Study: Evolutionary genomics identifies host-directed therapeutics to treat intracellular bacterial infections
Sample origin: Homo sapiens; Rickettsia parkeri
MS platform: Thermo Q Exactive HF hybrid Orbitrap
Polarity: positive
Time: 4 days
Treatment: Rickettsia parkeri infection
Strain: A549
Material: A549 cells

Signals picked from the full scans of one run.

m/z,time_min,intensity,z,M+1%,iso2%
447.201,0.67,1.2e6,1,26,-
448.233,0.68,1.9e6,1,25,-
476.265,0.68,1.8e6,1,25,5
322.259,0.68,1.1e6,1,16,-
299.183,0.68,9.7e5,1,12,-
460.269,0.72,6.5e6,1,28,5
415.212,0.72,3.7e6,1,25,4
432.238,0.72,2.5e6,1,24,-
366.285,0.72,1.4e6,1,20,12
274.274,0.72,1.4e6,1,19,-
437.194,0.72,1.1e6,1,26,-
516.333,0.72,1.1e6,1,36,-
446.254,0.72,1.0e6,1,23,-
288.290,0.73,2.9e6,1,18,-
453.188,0.75,3.1e6,1,26,5
448.233,0.75,2.7e6,1,24,5
431.206,0.75,2.3e6,1,27,5
361.253,0.75,1.0e6,2,43,-
721.500,0.76,1.1e6,1,40,-
442.400,0.77,9.5e6,1,29,4
363.262,0.77,5.2e6,1,21,4
399.333,0.77,1.7e6,1,23,-
323.269,0.77,1.4e6,1,20,-
385.317,0.77,1.3e6,-,-,-
356.363,0.78,1.6e6,1,19,-
337.105,0.78,1.0e6,1,25,-
288.196,0.81,1.2e6,1,19,-
230.248,0.84,6.9e6,1,15,1
316.285,0.86,9.1e5,1,20,-
254.248,0.89,1.9e6,1,16,-
272.258,0.89,1.3e6,1,19,-
370.295,0.89,1.1e6,1,23,-
468.309,0.90,5.6e6,1,26,5
355.288,0.93,1.2e6,-,-,-
293.135,0.96,3.3e6,1,13,10
468.309,0.97,4.8e6,1,26,4
334.295,0.99,1.8e6,1,22,4
298.274,0.99,7.4e6,1,20,2
280.263,0.99,5.9e6,1,19,1
567.365,1.00,2.1e6,1,35,8
496.330,1.00,1.2e6,1,12,-
476.277,1.00,9.7e5,1,28,-
316.321,1.01,1.2e6,1,21,-
570.319,1.01,1.1e6,1,32,7
452.277,1.03,1.6e6,1,28,4
496.304,1.03,6.9e6,1,27,4
528.272,1.03,2.9e6,1,25,6
304.300,1.05,5.2e6,1,23,2
516.306,1.05,1.4e6,1,29,-
372.311,1.07,4.7e6,1,23,3
369.348,1.07,1.0e6,1,25,-
286.274,1.08,1.4e6,1,17,-
568.340,1.08,1.1e6,1,32,8
268.263,1.09,1.7e6,1,18,-
422.374,1.09,1.2e6,1,28,4
526.293,1.10,3.2e6,1,32,7
546.319,1.10,2.0e6,1,33,8
524.299,1.12,1.1e6,1,30,-
544.340,1.13,3.8e6,1,29,5
504.272,1.14,3.0e6,1,27,5
384.395,1.15,1.6e6,1,26,-
502.293,1.15,1.2e7,1,29,5
520.340,1.15,4.0e6,1,29,-
524.275,1.15,1.9e6,1,27,-
546.257,1.15,9.8e5,1,29,-
300.290,1.16,3.6e6,1,21,2
358.201,1.17,4.4e6,1,24,3
313.143,1.17,2.6e6,1,23,2
414.264,1.17,1.0e6,1,34,-
335.125,1.18,2.2e6,1,19,-
480.272,1.18,3.0e6,1,27,4
398.327,1.19,3.0e6,1,25,3
478.293,1.19,1.1e6,1,29,5
596.335,1.22,2.4e6,1,32,-
318.300,1.23,1.0e7,1,20,2
508.340,1.23,1.1e6,1,29,7
381.297,1.25,1.6e6,1,27,-
538.458,1.25,1.0e6,1,33,-
258.279,1.25,3.8e6,1,19,2
486.355,1.25,3.3e6,1,26,-
500.371,1.25,2.9e6,1,26,5
444.308,1.25,2.1e6,1,21,4
421.232,1.25,9.4e5,1,25,-
554.288,1.26,8.4e6,1,31,6
520.340,1.26,4.1e6,1,29,5
286.274,1.26,1.7e6,1,22,-
576.270,1.26,1.3e6,1,27,6
394.329,1.26,9.3e5,1,22,-
372.347,1.27,9.7e5,1,23,-
340.230,1.30,4.2e6,1,23,5
266.284,1.30,2.3e6,1,22,-
298.347,1.31,1.2e6,1,25,-
552.270,1.32,4.7e6,1,30,-
389.268,1.32,1.7e6,1,27,-
548.335,1.33,6.9e6,1,29,7
321.166,1.33,2.6e6,1,16,8
574.252,1.33,1.9e6,1,32,7
491.361,1.33,9.5e5,1,33,-
408.271,1.33,9.2e5,1,21,-
264.268,1.34,9.6e5,1,20,-
322.271,1.35,2.9e6,1,19,-
252.268,1.35,2.1e6,1,18,-
546.355,1.35,1.8e6,1,36,9
466.350,1.36,1.2e6,1,29,-
518.322,1.36,4.0e6,1,28,-
506.288,1.37,2.5e6,1,30,-
394.329,1.40,1.7e6,1,20,-
372.347,1.40,1.7e6,1,25,-
408.323,1.40,1.4e6,1,25,-
270.185,1.41,2.3e6,1,21,-
528.309,1.42,1.1e6,1,29,5
501.325,1.46,4.1e6,1,31,3
603.403,1.46,1.6e6,-,-,-
546.353,1.48,5.6e6,-,-,-
690.541,1.49,2.3e6,-,-,-
531.261,1.49,1.4e6,1,41,-
547.353,1.49,5.0e6,-,-,-
995.568,1.49,2.5e6,1,73,24
672.348,1.49,1.1e6,-,-,-
786.579,1.49,1.0e6,1,74,-
608.371,1.50,6.9e6,1,40,-
518.321,1.50,5.4e6,1,29,-
319.109,1.50,2.2e6,-,-,-
301.796,1.50,2.0e6,-,-,-
973.586,1.50,1.2e6,-,-,-
592.376,1.50,1.1e6,-,-,-
991.671,1.50,9.3e5,-,-,-
689.538,1.51,5.1e6,-,-,-
263.047,1.51,5.1e6,1,12,-
1018.644,1.51,4.2e6,1,68,17
529.399,1.51,3.4e6,1,29,-
431.234,1.51,2.6e6,1,33,-
375.172,1.51,2.4e6,1,18,-
1004.616,1.51,2.0e6,1,67,-
982.630,1.51,1.8e6,1,58,-
602.433,1.51,1.5e6,-,-,-
974.591,1.51,1.4e6,-,-,-
1017.688,1.51,1.1e6,-,-,-
546.372,1.51,6.1e6,1,45,-
525.253,1.51,2.2e6,-,-,-
301.789,1.51,2.0e6,-,-,-
990.612,1.51,1.6e6,1,74,-
647.492,1.51,1.6e6,1,55,-
548.357,1.51,1.5e6,-,-,-
1008.645,1.51,1.4e6,1,62,-
632.455,1.51,1.3e6,-,-,-
633.477,1.51,1.2e6,1,50,-
1030.627,1.51,1.1e6,-,-,-
555.335,1.51,1.1e6,-,-,-
661.507,1.52,1.0e7,1,43,10
544.337,1.53,5.1e6,-,-,-
284.295,1.53,1.3e6,-,-,-
619.460,1.53,1.1e6,-,-,-
545.351,1.54,9.2e6,-,-,-
454.293,1.54,7.4e6,1,22,-
434.339,1.54,4.2e6,1,23,-
476.275,1.55,1.1e6,-,-,-
598.350,1.56,1.0e6,1,36,-
532.306,1.56,2.1e6,1,31,-
603.404,1.56,1.7e6,1,42,10
480.309,1.57,7.7e6,1,27,5
332.331,1.57,5.7e6,1,27,3
502.291,1.57,1.6e6,-,-,-
546.318,1.58,1.0e6,1,29,-
448.291,1.60,1.4e6,1,27,-
425.215,1.60,1.3e6,1,23,-
556.303,1.61,3.0e6,1,31,6
624.388,1.62,1.5e6,1,36,8
551.381,1.63,5.7e6,1,26,4
300.289,1.63,2.0e6,1,20,-
528.393,1.64,4.9e6,-,-,-
544.337,1.66,2.7e6,-,-,-
574.350,1.68,7.2e6,1,31,7
527.341,1.68,4.4e6,1,33,-
601.335,1.69,2.9e6,1,29,7
583.324,1.69,2.1e6,1,30,7
623.317,1.69,1.2e6,1,31,-
487.352,1.69,4.5e6,1,27,4
480.310,1.70,7.4e6,1,24,-
562.402,1.70,1.7e6,1,32,-
520.355,1.70,1.3e6,1,30,-
576.418,1.70,1.2e6,1,41,9
502.291,1.70,1.2e6,-,-,-
526.314,1.71,3.8e6,1,26,5
548.371,1.71,2.6e6,1,31,-
492.324,1.71,1.6e6,1,36,-
502.327,1.72,2.0e6,1,27,-
284.331,1.74,2.4e6,1,24,-
554.285,1.74,1.7e6,1,32,-
510.356,1.74,1.0e6,1,31,-
375.322,1.74,1.0e6,1,21,-
572.332,1.76,3.8e6,1,32,-
504.342,1.77,9.1e6,1,29,4
600.366,1.77,1.7e6,1,31,-
460.280,1.78,4.7e6,1,21,3
564.394,1.78,1.1e6,1,31,-
875.589,1.78,9.0e5,1,46,-
426.358,1.79,5.0e6,1,30,4
538.350,1.80,1.1e6,1,27,-
508.304,1.81,1.1e7,1,27,5
268.300,1.81,4.6e6,1,21,-
402.358,1.82,3.6e6,1,23,-
530.285,1.82,1.6e6,1,27,-
440.314,1.84,4.6e6,1,25,4
336.326,1.84,2.1e6,1,23,-
558.319,1.84,1.4e6,1,34,-
608.392,1.85,2.0e6,1,34,-
284.295,1.85,4.4e6,1,19,-
548.371,1.85,1.2e6,-,-,-
506.361,1.87,5.7e6,1,29,4
510.356,1.87,1.2e6,1,28,6
326.378,1.88,2.1e6,1,27,3
424.288,1.92,9.0e5,1,30,-
429.261,1.92,3.5e6,1,27,4
452.337,1.92,3.3e6,1,28,5
407.279,1.92,1.5e6,1,26,3
530.359,1.93,1.1e6,1,34,-
464.314,1.94,6.5e6,1,24,4
314.305,1.94,3.9e6,1,21,2
576.366,1.94,2.7e6,1,29,8
251.047,1.94,9.0e5,1,15,-
600.468,1.95,9.0e5,1,33,-
556.442,1.95,1.1e6,1,34,7
512.416,1.97,1.3e6,1,27,5
468.389,1.98,1.6e6,1,22,5
424.363,1.99,1.5e6,1,23,-
380.337,2.00,9.0e5,1,21,-
502.316,2.00,1.1e7,1,34,7
507.272,2.00,8.0e6,1,34,6
485.290,2.00,6.3e6,1,37,8
543.343,2.00,5.6e6,1,33,6
586.410,2.00,4.5e6,1,39,9
336.326,2.00,3.6e6,1,23,3
516.332,2.00,3.3e6,1,30,6
503.342,2.00,2.6e6,1,36,5
572.395,2.00,2.3e6,1,39,16
399.394,2.00,2.2e6,1,28,4
523.246,2.00,2.2e6,1,31,7
529.328,2.00,2.0e6,-,-,-
263.158,2.00,1.5e6,1,17,6
558.379,2.00,1.5e6,1,42,10
494.361,2.00,1.0e6,1,27,-
376.319,2.01,3.1e6,1,29,3
666.434,2.05,1.6e6,1,39,10
415.389,2.07,1.4e6,1,26,4
392.313,2.07,1.2e6,1,26,5
524.371,2.11,2.2e6,1,28,5
352.321,2.12,5.4e6,1,24,3
374.303,2.12,2.8e6,1,25,2
397.379,2.12,1.6e6,1,22,-
439.426,2.12,1.4e6,1,29,3
453.442,2.12,1.2e6,1,29,5
410.374,2.13,1.5e6,1,27,-
494.361,2.13,1.1e6,1,30,-
436.355,2.19,4.1e6,1,27,5
550.387,2.26,1.4e6,1,32,6
360.362,2.29,1.4e6,1,27,-
438.379,2.30,1.1e6,1,22,-
602.382,2.30,9.3e5,1,41,-
546.353,2.31,7.6e6,1,29,5
504.306,2.38,4.4e6,1,27,4
526.288,2.38,2.4e6,1,26,5
358.368,2.38,1.0e7,1,24,3
560.335,2.39,1.6e6,1,30,8
403.353,2.41,1.5e6,1,25,4
425.287,2.42,1.4e6,1,25,-
420.332,2.43,4.6e6,1,25,4
448.363,2.43,1.5e6,1,29,-
555.373,2.44,1.4e6,1,37,7
352.321,2.44,9.1e5,-,-,-
428.373,2.45,1.6e6,1,25,4
650.440,2.45,5.2e6,1,38,11
550.387,2.45,5.1e6,1,34,6
369.384,2.45,1.1e6,1,25,4
672.422,2.45,1.0e6,1,37,15
314.342,2.49,3.0e6,1,22,3
354.337,2.49,1.4e6,1,25,2
385.379,2.49,9.5e5,1,25,-
312.362,2.54,1.1e6,1,21,-
676.455,2.59,9.4e5,1,42,14
530.358,2.60,1.4e6,1,31,-
430.275,2.61,4.0e6,1,30,7
470.215,2.61,1.5e6,1,27,42
654.332,2.63,4.4e6,1,39,9
682.364,2.63,2.9e6,1,40,10
724.410,2.63,2.1e6,1,43,12
738.426,2.63,1.9e6,1,47,10
637.305,2.63,1.5e6,1,34,10
430.389,2.67,3.8e6,1,28,5
532.374,2.68,1.2e6,1,33,6
488.311,2.70,3.9e6,1,26,4
510.294,2.70,2.1e6,1,26,5
354.337,2.72,4.4e6,1,26,-
376.319,2.72,3.7e6,1,24,3
399.394,2.72,3.0e6,1,26,3
336.326,2.72,2.6e6,1,23,2
441.441,2.72,1.6e6,1,28,4
455.457,2.72,1.3e6,1,30,8
398.374,2.72,9.9e5,1,23,-
412.390,2.73,2.4e6,1,24,5
672.526,2.77,9.4e5,1,37,8
468.345,2.78,1.5e6,1,28,5
628.500,2.79,1.3e6,1,33,7
328.321,2.81,9.9e5,1,23,-
584.473,2.81,1.7e6,1,34,7
342.337,2.82,6.8e6,1,24,3
540.447,2.83,1.8e6,1,34,6
496.421,2.85,1.9e6,1,31,5
531.373,2.86,1.3e6,1,34,6
452.395,2.87,1.6e6,1,27,4
485.360,2.87,9.3e5,1,35,-
408.368,2.88,1.0e6,1,22,5
430.364,2.96,7.4e6,1,29,-
226.180,2.96,6.5e6,1,14,-
250.178,2.96,3.7e6,1,13,-
424.282,2.96,3.6e6,1,31,5
227.212,2.96,3.1e6,1,15,-
793.628,2.96,2.9e6,1,42,15
244.191,2.96,2.9e6,1,13,-
771.646,2.96,2.8e6,1,50,11
271.227,2.96,2.8e6,1,13,-
266.172,2.96,1.6e6,1,18,-
557.388,2.96,1.4e6,1,36,-
417.368,2.97,9.8e6,1,24,4
459.416,2.97,7.4e6,1,29,4
445.400,2.97,3.9e6,1,25,5
270.243,2.97,1.2e6,1,24,-
362.303,2.97,1.2e6,1,22,-
368.316,2.97,1.0e6,1,30,-
406.293,2.97,9.6e5,1,26,-
413.324,2.99,1.0e7,1,25,4
391.342,2.99,1.5e6,1,22,-
408.368,2.99,1.2e6,1,28,-
518.369,3.04,1.6e6,1,27,5
523.324,3.04,1.0e6,1,28,-
559.396,3.04,9.9e5,1,35,6
546.401,3.04,9.6e5,1,34,8
464.387,3.08,1.9e6,1,30,-
686.541,3.08,1.0e6,1,33,-
417.369,3.09,1.1e7,1,23,3
459.416,3.09,8.4e6,1,32,4
430.364,3.09,7.0e6,1,28,-
771.646,3.09,5.8e6,1,52,13
226.180,3.09,5.5e6,1,13,-
445.400,3.09,4.5e6,1,26,-
793.627,3.09,4.5e6,1,50,18
250.178,3.09,4.1e6,1,15,-
424.282,3.09,3.5e6,1,24,4
271.227,3.09,3.0e6,1,20,-
287.221,3.09,2.2e6,1,15,-
266.173,3.09,2.1e6,1,16,-
227.212,3.09,1.9e6,1,10,-
362.303,3.09,1.8e6,1,26,-
270.243,3.09,1.2e6,1,17,-
368.316,3.09,1.0e6,-,-,-
221.175,3.09,9.7e5,-,-,-
439.339,3.10,3.1e6,1,28,4
642.515,3.10,1.3e6,1,37,-
598.489,3.12,1.6e6,1,36,-
554.463,3.13,1.4e6,1,30,6
578.418,3.15,3.6e6,-,-,-
552.403,3.16,4.3e6,1,30,5
678.471,3.16,2.5e6,1,42,12
552.310,3.16,1.8e6,1,33,5
510.437,3.16,1.7e6,1,31,-
490.402,3.16,1.2e6,1,28,-
655.545,3.16,1.0e6,1,46,12
601.440,3.16,1.0e6,2,59,-
369.352,3.17,6.8e6,1,30,4
579.423,3.17,1.6e6,2,47,-
466.410,3.17,1.5e6,1,29,-
511.283,3.19,1.1e6,-,-,-
557.414,3.19,9.8e5,2,57,-
510.357,3.19,9.2e5,1,27,-
604.434,3.19,1.9e6,1,37,8
340.394,3.21,1.8e6,1,24,-
284.295,3.22,1.3e6,1,17,-
606.413,3.25,1.0e6,1,38,-
236.168,3.25,9.5e5,1,11,-
536.372,3.28,1.4e6,1,33,7
604.434,3.29,1.1e6,-,-,-
536.408,3.31,7.4e6,1,30,-
558.389,3.32,1.6e6,1,36,-
720.554,3.34,7.3e6,1,45,12
742.536,3.34,3.8e6,1,45,10
576.418,3.34,2.1e6,1,37,-
590.433,3.34,1.7e6,1,33,8
560.405,3.34,1.6e6,1,35,-
489.313,3.34,1.5e6,1,35,-
770.570,3.34,1.2e6,1,47,-
718.538,3.34,1.1e6,1,54,-
538.423,3.34,5.4e6,1,31,5
770.531,3.34,1.5e6,1,41,-
748.549,3.35,5.3e6,1,47,12
516.343,3.39,3.1e6,1,26,4
356.352,3.39,2.6e6,1,23,-
538.325,3.39,1.4e6,1,29,4
472.411,3.40,1.2e6,1,31,-
459.416,3.40,1.2e6,1,27,-
436.341,3.40,1.2e6,1,31,-
